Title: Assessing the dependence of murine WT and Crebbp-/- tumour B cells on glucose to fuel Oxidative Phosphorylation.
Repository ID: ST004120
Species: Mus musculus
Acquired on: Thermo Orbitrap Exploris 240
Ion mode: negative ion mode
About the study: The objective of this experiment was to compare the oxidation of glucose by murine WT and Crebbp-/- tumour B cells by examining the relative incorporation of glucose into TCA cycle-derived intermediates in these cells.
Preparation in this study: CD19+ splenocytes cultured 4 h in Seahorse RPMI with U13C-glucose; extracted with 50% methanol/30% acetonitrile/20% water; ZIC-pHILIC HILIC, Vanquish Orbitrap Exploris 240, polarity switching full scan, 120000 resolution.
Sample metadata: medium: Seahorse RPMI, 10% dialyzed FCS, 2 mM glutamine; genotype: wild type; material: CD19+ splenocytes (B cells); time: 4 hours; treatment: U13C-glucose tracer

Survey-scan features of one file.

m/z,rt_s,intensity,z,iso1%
312.011,460,8.9e4,-,-
192.911,460,3.6e4,-,-
377.142,461,3.2e5,-,-
272.019,461,1.0e5,-,-
118.051,461,8.7e4,-,-
421.168,461,8.0e4,-,-
305.994,461,5.3e4,-,-
240.022,461,5.1e4,-,-
268.071,461,5.0e4,-,-
632.256,461,4.5e4,-,-
379.138,461,3.8e4,-,-
410.042,461,3.6e4,-,-
527.133,461,3.5e4,-,-
377.983,461,3.4e4,-,-
206.047,462,4.1e5,1,7
355.098,462,1.7e5,-,-
173.957,462,1.6e5,1,19
343.063,462,1.1e5,-,-
276.932,462,9.6e4,-,-
108.012,462,6.8e4,-,-
319.100,462,4.7e4,-,-
300.026,462,4.7e4,-,-
266.038,462,4.2e4,-,-
297.055,462,4.2e4,-,-
155.947,462,3.8e4,-,-
288.058,462,3.6e4,-,-
395.090,462,3.3e4,-,-
399.124,462,3.3e4,-,-
392.032,462,3.1e4,-,-
250.037,463,1.3e5,-,-
281.978,463,8.7e4,-,-
106.041,463,8.2e4,-,-
470.009,463,5.5e4,-,-
298.914,463,5.5e4,-,-
162.960,463,4.4e4,-,-
444.199,463,4.4e4,-,-
220.936,463,4.3e4,-,-
166.059,463,4.2e4,-,-
222.915,463,4.1e4,-,-
292.892,463,4.0e4,-,-
